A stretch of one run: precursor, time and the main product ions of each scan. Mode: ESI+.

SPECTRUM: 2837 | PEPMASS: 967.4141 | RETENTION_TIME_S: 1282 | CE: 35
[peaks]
284.9860/54; 841.0494/100
$$$$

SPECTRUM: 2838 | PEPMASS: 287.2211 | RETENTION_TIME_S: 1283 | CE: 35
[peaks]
98.9245/19; 110.8933/19
167.1874/16; 173.0565/34
186.8775/41; 198.9435/53
212.8854/41; 223.0054/43
224.9630/28; 229.2706/39
240.8149/44; 242.9133/44
245.0423/89; 245.9343/100
251.2597/20; 259.0768/52
271.0951/31; 281.0526/84
$$$$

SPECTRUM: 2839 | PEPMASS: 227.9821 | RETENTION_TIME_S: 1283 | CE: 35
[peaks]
186.9373/100
$$$$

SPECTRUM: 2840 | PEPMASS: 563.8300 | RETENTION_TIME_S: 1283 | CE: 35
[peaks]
232.8263/50; 318.7677/35
337.3190/33; 451.3351/30
491.3071/86; 517.7427/18
527.6634/16; 536.0021/10
541.0323/48; 545.2661/99
545.9794/100; 546.6342/31
547.2839/33; 554.9766/76
$$$$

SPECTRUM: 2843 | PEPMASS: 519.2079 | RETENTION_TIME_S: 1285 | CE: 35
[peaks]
257.9706/24; 269.1023/16
281.2589/35; 457.1503/69
472.8463/43; 483.0349/41
489.2014/19; 500.9105/100
501.8109/13
$$$$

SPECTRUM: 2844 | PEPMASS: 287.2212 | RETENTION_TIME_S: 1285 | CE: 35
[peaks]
110.8890/17; 163.1095/23
199.1906/24; 217.0103/29
222.9825/23; 224.9356/8
231.0307/14; 241.2517/22
241.9088/17; 243.2634/20
244.1686/8; 245.3020/36
248.9406/16; 257.0722/21
259.1862/9; 263.9497/19
269.1245/100; 281.0254/14
$$$$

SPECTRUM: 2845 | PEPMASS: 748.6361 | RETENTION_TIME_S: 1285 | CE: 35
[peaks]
211.7857/23; 367.8831/16
493.3544/12; 618.6558/79
641.3934/52; 712.8134/100
730.7137/18
$$$$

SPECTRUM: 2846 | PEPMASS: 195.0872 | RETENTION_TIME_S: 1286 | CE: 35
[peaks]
88.9173/4; 109.9319/5
132.9662/8; 138.0792/100
153.0889/4; 153.9078/4
177.0405/9
$$$$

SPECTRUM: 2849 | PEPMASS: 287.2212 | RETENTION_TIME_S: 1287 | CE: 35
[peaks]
109.0689/17; 120.9570/18
175.1930/17; 177.1729/56
183.0542/38; 184.8550/22
187.0003/29; 188.8208/6
198.9937/90; 209.0623/22
216.2508/6; 223.1101/20
224.8881/45; 227.2120/8
251.1913/49; 268.1805/14
269.1621/100; 270.0295/41
$$$$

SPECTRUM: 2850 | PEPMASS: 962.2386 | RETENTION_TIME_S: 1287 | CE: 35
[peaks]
503.0355/100
$$$$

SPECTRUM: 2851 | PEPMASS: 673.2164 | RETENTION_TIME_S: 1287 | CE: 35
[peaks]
333.3578/100; 577.6462/51
583.0535/28; 585.0600/99
590.3317/96; 611.4357/17
616.7852/32; 636.7878/19
$$$$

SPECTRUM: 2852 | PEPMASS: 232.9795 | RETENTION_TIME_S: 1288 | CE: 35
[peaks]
176.9401/10; 209.9928/100
215.0554/22; 217.8742/79
$$$$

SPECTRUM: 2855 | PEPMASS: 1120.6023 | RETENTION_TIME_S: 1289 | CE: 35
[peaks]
550.8697/77; 890.1426/84
990.4817/100
$$$$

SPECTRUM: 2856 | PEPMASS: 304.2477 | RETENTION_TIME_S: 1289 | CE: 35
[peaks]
135.1001/3; 182.9718/4
219.0728/5; 257.8611/3
258.9489/17; 262.8950/100
263.9655/10; 277.0045/9
280.8421/19; 281.7607/9
283.1880/11; 285.7028/6
287.0877/34
$$$$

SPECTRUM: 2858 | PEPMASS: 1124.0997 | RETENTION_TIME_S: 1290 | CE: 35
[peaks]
546.3735/86; 771.5974/100
892.2294/94; 990.2749/48
1024.1558/29; 1112.1187/17
$$$$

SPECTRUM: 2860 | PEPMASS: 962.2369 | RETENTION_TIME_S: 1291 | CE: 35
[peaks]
668.5526/34; 907.2289/100
$$$$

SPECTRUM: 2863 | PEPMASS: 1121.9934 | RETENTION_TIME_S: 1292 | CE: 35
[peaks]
369.4498/6; 638.0963/5
734.6936/18; 766.1859/29
766.8209/5; 777.9957/10
779.1957/3; 790.4490/9
837.7922/14; 877.8949/26
890.2292/19; 971.2913/3
979.1311/12; 990.2845/100
990.9908/17; 1103.0024/4
$$$$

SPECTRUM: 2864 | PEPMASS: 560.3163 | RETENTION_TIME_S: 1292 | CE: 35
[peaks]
327.0146/100; 399.8399/74
420.8474/67; 515.8493/16
$$$$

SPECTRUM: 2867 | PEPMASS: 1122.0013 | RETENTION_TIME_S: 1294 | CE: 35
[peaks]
462.6906/5; 666.1548/36
766.4135/25; 778.5089/5
877.9608/9; 879.6735/7
890.1469/36; 989.9937/100
1075.1588/3
$$$$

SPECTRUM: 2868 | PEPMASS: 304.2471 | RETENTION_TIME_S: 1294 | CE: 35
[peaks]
198.9562/8; 219.0128/3
242.2781/4; 244.2054/3
262.8970/46; 263.8328/20
275.9635/6; 286.0850/36
286.9737/100
$$$$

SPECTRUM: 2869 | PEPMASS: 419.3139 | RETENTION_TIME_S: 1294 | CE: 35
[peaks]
149.1947/6; 177.0609/30
202.7711/21; 274.2343/41
275.0028/48; 293.1838/100
373.1961/12; 378.2586/51
396.2311/7; 402.1678/23
$$$$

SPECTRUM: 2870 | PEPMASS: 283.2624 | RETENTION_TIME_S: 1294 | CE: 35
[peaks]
95.0303/7; 109.1405/8
143.0193/7; 165.1509/5
167.0993/5; 169.0566/4
209.0553/8; 213.1129/13
236.7616/4; 238.2046/5
241.0646/48; 241.9318/15
247.2774/28; 250.0792/6
254.9621/9; 265.1690/100
267.2357/10; 267.9305/5
$$$$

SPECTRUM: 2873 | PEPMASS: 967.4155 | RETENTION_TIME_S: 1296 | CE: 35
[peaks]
255.9582/37; 756.0079/100
772.8044/6; 938.4809/58
949.0830/67
$$$$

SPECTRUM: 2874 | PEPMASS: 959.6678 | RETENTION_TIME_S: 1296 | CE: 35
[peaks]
259.0796/18; 678.6028/100
796.3041/65; 931.5751/22
$$$$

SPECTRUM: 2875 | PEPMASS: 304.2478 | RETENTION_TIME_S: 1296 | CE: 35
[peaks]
199.0795/12; 246.0580/7
259.0066/5; 262.7517/50
263.9587/21; 273.9139/5
280.8193/21; 283.7544/30
285.9857/41; 286.9103/100
$$$$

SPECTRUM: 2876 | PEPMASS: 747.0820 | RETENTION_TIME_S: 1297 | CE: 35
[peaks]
267.4323/18; 456.4217/100
631.0305/40; 710.2130/25
$$$$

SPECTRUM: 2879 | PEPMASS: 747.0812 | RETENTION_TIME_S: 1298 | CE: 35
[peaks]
650.0010/22; 654.8502/83
694.9544/46; 710.6329/100
728.5598/67; 729.2166/16
730.6115/22
$$$$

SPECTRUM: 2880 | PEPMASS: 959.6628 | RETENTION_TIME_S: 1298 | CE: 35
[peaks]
257.2166/83; 305.1680/17
418.3363/53; 781.9180/68
837.6221/27; 946.9644/100
$$$$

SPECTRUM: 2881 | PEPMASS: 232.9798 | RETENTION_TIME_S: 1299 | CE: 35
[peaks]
191.7805/100; 215.0587/3
217.9879/8
$$$$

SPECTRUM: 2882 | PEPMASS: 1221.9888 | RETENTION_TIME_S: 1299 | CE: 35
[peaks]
569.9429/7; 665.9377/7
745.9579/7; 766.2206/4
767.0147/12; 777.9078/8
858.1044/4; 878.2765/10
879.3035/7; 880.4451/6
890.1404/5; 978.1002/23
979.0566/7; 989.9237/25
991.0624/8; 1090.0018/100
1091.0756/25; 1195.9683/5
$$$$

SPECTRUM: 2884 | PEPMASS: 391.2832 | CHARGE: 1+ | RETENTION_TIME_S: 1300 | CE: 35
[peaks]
148.9516/100; 149.9592/29
198.9385/5; 237.0208/21
260.9568/84; 261.7903/27
279.1933/36; 279.9373/47
299.9926/4; 307.7820/16
325.9228/24; 336.1562/14
345.9433/19; 346.9622/28
351.1333/6; 374.0626/9
375.3896/14
$$$$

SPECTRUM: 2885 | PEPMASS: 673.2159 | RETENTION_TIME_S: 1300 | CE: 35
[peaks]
382.3876/43; 574.8091/100
589.3936/32; 631.9360/73
638.9704/38
$$$$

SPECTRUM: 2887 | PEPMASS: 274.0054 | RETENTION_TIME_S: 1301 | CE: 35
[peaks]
95.0215/22; 105.0558/12
147.1280/78; 161.0693/38
163.9627/9; 173.1735/11
176.7913/41; 188.8645/69
212.8956/11; 217.2011/73
218.1296/6; 231.7709/7
232.8780/61; 238.0358/36
255.3050/59; 256.9421/100
$$$$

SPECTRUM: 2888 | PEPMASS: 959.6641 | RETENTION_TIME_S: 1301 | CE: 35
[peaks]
253.3583/100; 318.6308/21
483.3208/64; 940.7437/62
$$$$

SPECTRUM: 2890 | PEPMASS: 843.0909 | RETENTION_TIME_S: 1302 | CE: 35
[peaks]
430.7964/100
$$$$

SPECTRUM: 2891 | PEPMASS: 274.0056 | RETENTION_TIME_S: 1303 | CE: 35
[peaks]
134.9336/81; 148.1322/72
161.1193/82; 169.9179/71
176.9860/58; 190.8727/12
215.1692/63; 218.1377/100
228.1100/48; 230.7532/100
232.1446/23
$$$$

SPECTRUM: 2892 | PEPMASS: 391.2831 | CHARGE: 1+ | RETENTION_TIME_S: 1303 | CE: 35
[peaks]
113.8617/15; 148.9966/76
150.0547/20; 166.9547/100
167.9134/34; 174.9514/24
260.9656/82; 261.7709/7
276.1407/5; 278.9695/59
279.7852/69; 333.2740/14
336.0291/14; 346.2186/19
350.7706/12; 362.7270/13
364.9569/11; 368.4311/21
$$$$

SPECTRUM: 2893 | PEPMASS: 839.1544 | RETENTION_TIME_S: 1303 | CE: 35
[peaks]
461.9078/68; 821.2147/100
$$$$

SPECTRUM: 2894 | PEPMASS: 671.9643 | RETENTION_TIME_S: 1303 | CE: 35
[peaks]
583.7760/100; 596.1625/76
662.9350/69
$$$$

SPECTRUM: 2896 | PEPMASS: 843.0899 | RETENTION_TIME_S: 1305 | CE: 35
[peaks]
227.1645/39; 611.7819/33
696.8414/17; 715.5510/18
763.7540/91; 807.0331/100
$$$$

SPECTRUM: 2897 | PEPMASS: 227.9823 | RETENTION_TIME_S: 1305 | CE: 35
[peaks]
186.9351/100
$$$$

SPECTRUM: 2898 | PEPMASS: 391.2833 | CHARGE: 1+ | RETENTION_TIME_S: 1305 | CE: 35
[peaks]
148.9250/82; 167.9389/14
261.1597/100; 261.9601/69
280.2167/38; 348.0009/11
369.2314/40
$$$$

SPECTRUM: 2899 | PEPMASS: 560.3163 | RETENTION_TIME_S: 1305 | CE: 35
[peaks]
434.0327/51; 500.9295/18
514.1235/23; 516.7696/39
529.8467/12; 535.3077/30
540.7778/11; 542.4080/100
543.0924/21; 544.1437/41
$$$$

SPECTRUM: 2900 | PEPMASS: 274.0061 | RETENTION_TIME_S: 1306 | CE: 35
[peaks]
104.8685/5; 149.1499/15
161.8913/13; 173.0530/6
175.1725/10; 177.1830/20
187.1052/12; 190.8126/10
192.2294/4; 210.9911/14
215.1428/24; 217.2503/31
218.1112/8; 227.2103/4
232.8957/100; 244.2135/4
245.9138/8
$$$$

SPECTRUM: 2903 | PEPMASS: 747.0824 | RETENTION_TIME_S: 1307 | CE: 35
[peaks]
428.9549/100; 721.8754/31
$$$$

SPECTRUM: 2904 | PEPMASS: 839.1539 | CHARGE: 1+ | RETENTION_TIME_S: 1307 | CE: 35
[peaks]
271.2879/47; 651.9109/60
762.2340/100; 766.6125/78
$$$$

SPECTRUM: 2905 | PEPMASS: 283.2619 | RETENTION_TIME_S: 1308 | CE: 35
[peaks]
108.9842/3; 134.9854/6
137.1440/3; 155.0864/3
165.1437/6; 176.8640/4
195.2002/3; 213.2262/5
239.0533/3; 241.0768/27
241.9492/14; 247.0308/8
259.8494/7; 265.2014/100
$$$$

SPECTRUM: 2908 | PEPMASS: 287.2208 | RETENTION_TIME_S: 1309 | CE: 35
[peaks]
160.8607/15; 162.9254/5
174.9691/23; 177.0370/19
183.1211/13; 187.0618/7
191.0141/8; 199.0377/12
217.1424/7; 223.1268/10
224.8733/5; 227.2596/10
241.1283/12; 243.2718/7
245.9048/11; 254.8694/16
260.3005/8; 269.1796/100
$$$$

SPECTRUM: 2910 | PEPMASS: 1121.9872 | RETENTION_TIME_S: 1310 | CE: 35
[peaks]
393.8747/5; 528.6510/3
646.3889/6; 655.1576/3
665.9577/14; 768.2199/9
778.0651/23; 790.1383/5
858.1055/11; 870.2305/6
878.0962/29; 879.0264/13
880.2770/7; 887.8516/4
890.1150/46; 970.1123/15
990.0526/100; 991.0149/23
$$$$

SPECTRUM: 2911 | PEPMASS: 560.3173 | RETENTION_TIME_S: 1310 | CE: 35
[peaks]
165.9613/36; 510.6962/100
518.9630/21; 542.2261/12
$$$$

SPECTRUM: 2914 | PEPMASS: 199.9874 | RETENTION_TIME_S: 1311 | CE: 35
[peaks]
158.8513/100; 183.2074/3
$$$$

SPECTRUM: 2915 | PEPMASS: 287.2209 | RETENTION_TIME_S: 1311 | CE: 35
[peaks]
154.9843/13; 159.1148/11
161.0264/10; 176.8041/12
183.1492/16; 188.9173/12
199.0739/20; 210.1115/15
213.1735/21; 214.2352/8
216.1841/7; 231.1334/7
241.1047/26; 243.1744/26
259.0365/40; 269.1685/100
269.9065/40; 276.7723/7
$$$$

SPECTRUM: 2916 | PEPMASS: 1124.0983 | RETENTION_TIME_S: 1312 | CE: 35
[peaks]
423.2147/100; 700.9787/53
769.1791/92; 992.4529/73
$$$$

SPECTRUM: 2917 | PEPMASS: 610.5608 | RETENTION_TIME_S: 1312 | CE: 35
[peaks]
354.9880/48; 477.0351/14
481.8417/19; 505.4733/14
559.9586/100; 568.4018/36
583.0281/16; 592.1417/23
593.3794/21; 594.3455/27
$$$$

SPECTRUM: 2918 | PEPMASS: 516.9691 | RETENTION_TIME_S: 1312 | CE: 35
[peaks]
221.2340/50; 369.4271/9
396.9612/94; 424.1099/8
471.2331/13; 476.1064/16
480.4610/25; 494.8133/100
495.9036/83; 498.8068/33
$$$$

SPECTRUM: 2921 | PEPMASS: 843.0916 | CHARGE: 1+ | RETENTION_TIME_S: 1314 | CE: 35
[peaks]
700.9940/100; 764.2401/96
$$$$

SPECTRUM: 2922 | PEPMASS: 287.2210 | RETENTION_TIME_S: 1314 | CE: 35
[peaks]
133.0056/8; 137.9358/5
147.1458/8; 160.9591/5
163.0964/29; 185.0460/5
197.0716/17; 199.0589/22
217.0683/7; 223.1180/10
229.1953/13; 230.9809/29
232.8432/6; 241.0639/7
246.1888/11; 269.1727/100
270.9636/5; 272.0903/10
$$$$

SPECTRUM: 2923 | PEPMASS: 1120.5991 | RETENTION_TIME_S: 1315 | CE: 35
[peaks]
745.9674/100; 1104.7408/29
$$$$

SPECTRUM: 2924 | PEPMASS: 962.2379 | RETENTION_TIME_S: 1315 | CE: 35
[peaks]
361.4193/25; 662.5714/56
918.3687/100
$$$$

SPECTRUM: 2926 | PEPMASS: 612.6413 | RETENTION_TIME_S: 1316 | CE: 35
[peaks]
268.2846/12; 298.8189/28
402.8997/16; 420.4547/100
478.3717/7; 533.6639/25
594.0626/24
$$$$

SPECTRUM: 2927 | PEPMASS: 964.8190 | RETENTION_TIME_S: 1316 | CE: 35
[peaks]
513.8735/17; 516.1082/60
868.2484/23; 871.6976/54
918.5944/100
$$$$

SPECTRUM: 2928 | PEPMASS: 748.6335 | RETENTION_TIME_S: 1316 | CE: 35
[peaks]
687.2903/41; 702.3763/43
713.0798/28; 724.3464/13
730.5377/7; 739.2607/100
$$$$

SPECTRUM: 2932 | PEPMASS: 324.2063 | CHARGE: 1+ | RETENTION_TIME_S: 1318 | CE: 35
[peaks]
212.1516/3; 268.1325/100
$$$$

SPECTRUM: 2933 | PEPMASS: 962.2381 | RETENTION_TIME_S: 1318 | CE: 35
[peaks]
440.3130/16; 564.8627/37
932.8520/23; 947.5579/100
$$$$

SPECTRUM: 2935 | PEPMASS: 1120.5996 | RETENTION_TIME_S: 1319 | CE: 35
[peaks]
566.0474/49; 580.9551/9
758.0610/21; 789.3737/60
890.5272/100; 990.1116/26
1048.0095/34
$$$$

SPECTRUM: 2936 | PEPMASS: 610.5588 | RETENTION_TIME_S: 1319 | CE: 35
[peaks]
206.9984/15; 251.0831/11
355.2180/100; 550.7632/36
558.8054/49; 560.4637/68
584.9164/37; 591.7664/54
593.0437/49; 594.7439/24
606.7289/70
$$$$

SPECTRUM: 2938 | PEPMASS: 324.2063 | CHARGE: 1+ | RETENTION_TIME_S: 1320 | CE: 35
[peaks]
212.1985/3; 268.2311/100
$$$$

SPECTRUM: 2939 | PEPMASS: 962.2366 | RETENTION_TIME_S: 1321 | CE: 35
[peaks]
962.5098/100
$$$$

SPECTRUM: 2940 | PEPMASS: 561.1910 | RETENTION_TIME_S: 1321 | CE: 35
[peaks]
494.6757/10; 500.2437/7
515.0661/14; 521.8373/19
542.6613/100; 543.4730/15
558.7573/18
$$$$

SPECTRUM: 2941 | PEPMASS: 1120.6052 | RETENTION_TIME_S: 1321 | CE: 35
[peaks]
778.8268/13; 990.1423/21
1093.0677/100
$$$$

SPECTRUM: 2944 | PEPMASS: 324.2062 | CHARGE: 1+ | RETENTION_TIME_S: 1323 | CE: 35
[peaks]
268.1515/100
$$$$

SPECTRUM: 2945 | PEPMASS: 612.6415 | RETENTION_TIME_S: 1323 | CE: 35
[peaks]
355.1391/100; 357.0368/55
457.3074/97; 532.8588/10
$$$$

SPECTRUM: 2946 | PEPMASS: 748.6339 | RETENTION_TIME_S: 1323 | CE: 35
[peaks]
244.8224/22; 470.9207/60
601.1962/45; 726.1859/69
731.1276/100
$$$$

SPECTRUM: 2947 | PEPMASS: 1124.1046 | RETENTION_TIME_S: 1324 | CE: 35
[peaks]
757.6023/24; 760.0577/15
794.2972/32; 1064.2343/15
1072.5138/9; 1086.3853/24
1105.5205/100; 1107.0651/10
$$$$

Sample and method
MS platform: LTQ-FT (Thermo Fisher Scientific)
Run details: blank injection
Dataset: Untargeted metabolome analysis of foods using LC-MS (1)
